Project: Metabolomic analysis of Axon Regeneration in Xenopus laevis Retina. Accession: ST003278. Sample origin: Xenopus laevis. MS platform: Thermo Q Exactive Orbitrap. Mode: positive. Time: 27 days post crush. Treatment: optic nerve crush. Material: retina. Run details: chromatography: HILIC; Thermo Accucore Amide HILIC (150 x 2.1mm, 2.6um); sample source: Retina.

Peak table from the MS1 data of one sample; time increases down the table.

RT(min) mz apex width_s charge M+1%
2.38 123.0789 6.7e5 4 - -
2.38 483.2467 6.7e5 4 - -
2.38 160.1327 6.7e5 4 - -
2.38 449.2857 6.7e5 4 1 25
2.38 453.2081 6.7e5 4 - -
2.38 268.2109 6.6e5 4 - -
2.38 336.2731 6.5e5 4 - -
2.38 338.2597 6.4e5 4 1 33
2.38 91.0544 6.4e5 4 - -
2.38 296.2422 6.3e5 4 - -
2.38 478.2913 6.3e5 4 1 41
2.38 195.1486 6.2e5 4 - -
2.38 271.2735 6.2e5 4 - -
2.38 285.3270 6.2e5 4 1 25
2.38 330.3142 6.0e5 4 - -
2.38 405.0519 6.0e5 4 - -
2.38 374.3404 5.9e5 4 - -
2.38 97.0763 5.9e5 4 - -
2.38 675.3247 5.9e5 4 1 31
2.38 391.1920 5.8e5 4 - -
2.38 537.3380 5.7e5 4 1 28
2.38 479.0941 5.5e5 4 - -
2.38 255.1558 5.5e5 4 - -
2.38 543.2467 5.4e5 5 - -
2.38 270.3145 5.4e5 4 - -
2.38 258.2782 5.3e5 4 - -
2.38 312.3614 5.3e5 4 - -
2.38 251.1845 5.2e5 4 - -
2.38 299.3050 5.2e5 4 - -
2.38 233.0779 5.2e5 4 - -
2.38 114.1277 5.2e5 4 - -
2.38 685.3899 5.1e5 5 - -
2.38 509.2859 5.0e5 5 - -
2.38 277.0769 4.9e5 4 - -
2.38 250.2005 4.8e5 4 - -
2.38 347.1296 4.8e5 5 - -
2.38 121.9743 4.7e5 6 - -
2.38 71.0820 4.6e5 4 - -
2.38 302.2831 4.6e5 4 - -
2.38 129.1384 4.5e5 4 - -
2.38 506.3227 4.4e5 4 1 50
2.38 416.2839 4.4e5 4 1 7
2.38 571.2986 4.4e5 4 1 37
2.38 581.3642 4.4e5 4 1 34
2.38 350.1656 4.3e5 4 - -
2.38 499.2204 4.3e5 6 - -
2.38 193.1808 4.3e5 6 - -
2.38 742.4478 4.3e5 4 1 65
2.38 368.3510 4.2e5 4 - -
2.38 148.0964 4.2e5 4 - -
2.38 85.0764 4.2e5 5 - -
2.38 239.1482 4.2e5 4 - -
2.38 719.3506 4.2e5 5 1 31
2.38 342.1006 4.1e5 4 - -
2.38 71.0735 4.1e5 10 - -
2.38 115.1229 4.1e5 4 - -
2.38 516.3878 4.0e5 4 1 16
2.38 158.1535 4.0e5 4 - -
2.38 511.0838 3.9e5 4 - -
2.38 497.2340 3.9e5 4 - -
2.38 101.1075 3.8e5 4 - -
2.38 322.1345 3.8e5 5 - -
2.38 280.2990 3.7e5 6 - -
2.38 272.2937 3.7e5 4 - -
2.38 228.2315 3.7e5 4 - -
2.38 405.2597 3.6e5 5 - -
2.38 254.2833 3.6e5 5 - -
2.38 144.1379 3.6e5 4 - -
2.38 752.5131 3.5e5 4 1 46
2.38 425.2854 3.5e5 6 - -
2.38 242.2470 3.4e5 7 - -
2.38 222.1693 3.4e5 4 - -
2.38 172.1691 3.4e5 4 - -
2.38 434.2655 3.3e5 4 - -
2.38 481.2601 3.3e5 4 1 14
2.38 729.4160 3.3e5 5 - -
2.38 428.3355 3.2e5 4 - -
2.38 276.2680 3.2e5 4 - -
2.38 541.2600 3.1e5 5 - -
2.38 462.2963 3.1e5 4 - -
2.38 439.2206 3.1e5 7 - -
2.38 536.3634 3.1e5 4 - -
2.38 155.1538 3.0e5 4 - -
2.38 340.3199 3.0e5 5 - -
2.38 326.2525 3.0e5 4 - -
2.38 615.3247 2.9e5 4 - -
2.38 108.0809 2.9e5 6 - -
2.38 786.4739 2.9e5 4 1 47
2.38 82.0530 2.9e5 4 - -
2.38 146.9799 2.8e5 5 - -
2.38 703.3769 2.8e5 7 - -
2.38 354.2836 2.8e5 4 - -
2.38 188.1639 2.7e5 5 - -
2.38 400.3044 2.7e5 5 - -
2.38 271.2817 2.7e5 7 - -
2.38 90.0916 2.7e5 4 - -
2.38 763.3765 2.6e5 7 - -
2.38 97.0399 2.6e5 4 - -
2.38 625.3900 2.6e5 4 - -
2.38 91.0535 2.6e5 6 - -
